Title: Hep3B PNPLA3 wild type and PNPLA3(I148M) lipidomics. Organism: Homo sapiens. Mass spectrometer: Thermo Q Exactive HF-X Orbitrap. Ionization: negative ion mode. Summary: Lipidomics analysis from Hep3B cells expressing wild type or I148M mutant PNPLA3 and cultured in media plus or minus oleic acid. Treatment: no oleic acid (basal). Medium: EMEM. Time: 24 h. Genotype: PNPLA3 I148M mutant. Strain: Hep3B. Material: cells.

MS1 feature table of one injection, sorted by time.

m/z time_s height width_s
826.3985 535 9.0e4 12
819.9490 535 7.9e4 5
239.0922 535 6.0e4 18
204.8795 535 5.9e4 10
749.6024 536 2.9e5 16
955.4928 536 2.7e5 13
895.5487 536 2.0e5 7
841.6272 536 1.6e5 12
829.5924 536 1.6e5 8
904.6010 536 1.5e5 7
1640.0407 536 1.1e5 6
1091.4679 536 8.7e4 12
819.1059 536 7.5e4 5
957.5005 536 7.2e4 11
821.5712 536 6.9e4 6
302.8292 536 6.4e4 16
204.8846 536 5.5e4 11
899.5630 536 4.6e4 12
860.5906 537 3.0e5 19
293.1758 537 3.0e5 12
811.5831 537 2.5e5 15
787.5223 537 2.5e5 13
473.2824 537 1.6e5 11
681.6152 537 1.5e5 10
840.6217 537 1.3e5 14
743.5953 537 9.3e4 12
1017.4627 537 8.9e4 15
1257.7298 537 8.7e4 9
950.4799 537 8.6e4 11
1085.4515 537 7.8e4 11
744.5965 537 7.7e4 6
794.5546 537 7.5e4 10
1495.0574 537 6.9e4 6
831.5058 537 5.5e4 6
203.0596 537 4.6e4 21
795.5879 538 1.9e5 31
620.4511 538 1.2e5 8
430.0691 538 7.2e4 29
843.5043 539 1.1e5 6
760.5150 539 8.9e4 14
710.4766 539 7.3e4 10
858.5293 539 6.4e4 10
552.4635 539 6.2e4 9
849.4940 539 4.6e4 7
202.9283 539 3.9e4 5
789.5288 540 6.1e4 7
922.5605 541 8.9e4 12
923.4980 541 7.0e4 6
378.9183 541 6.1e4 27
452.9227 541 3.7e4 14
1354.7835 542 1.0e5 6
348.9542 544 5.6e4 16
520.9102 545 4.2e4 10
297.0590 545 3.4e4 26
718.5748 545 1.3e5 10
834.5087 545 6.6e4 6
816.5393 545 5.2e4 9
250.9645 545 4.6e4 32
891.5206 546 3.7e4 11
691.5559 546 3.7e4 9
806.4980 547 1.6e5 12
730.4670 547 6.2e4 15
701.5843 548 2.8e5 52
212.9644 548 5.6e4 35
703.5904 548 4.2e4 28
446.9056 548 3.8e4 10
326.1875 549 3.5e4 17
663.4802 550 1.0e5 15
767.4876 550 7.9e4 9
756.4823 550 4.7e4 11
852.4558 550 4.0e4 14
790.4857 551 2.4e5 13
749.5980 551 1.8e5 32
702.5875 551 1.4e5 52
1151.7056 551 1.2e5 5
858.4735 551 8.3e4 13
768.4909 551 6.9e4 4
359.0708 551 6.1e4 39
762.5044 552 5.6e4 10
926.4612 552 4.4e4 15
762.5413 552 4.2e4 5
269.2122 552 4.2e4 36
387.1028 552 4.2e4 32
994.4474 552 3.7e4 12
739.6520 552 3.7e4 9
224.9989 552 3.6e4 12
662.4768 553 2.5e5 12
1423.0473 553 6.2e4 9
745.1767 553 5.5e4 11
859.5306 553 5.2e4 9
842.6321 553 3.7e4 5
831.5896 553 3.4e4 6
229.1443 553 3.4e4 28
875.5080 554 8.8e4 11
1446.0976 554 6.9e4 10
943.4950 554 6.4e4 10
1011.4809 554 5.5e4 19
595.3255 554 4.7e4 14
564.4037 554 4.3e4 7
682.6195 554 4.2e4 10
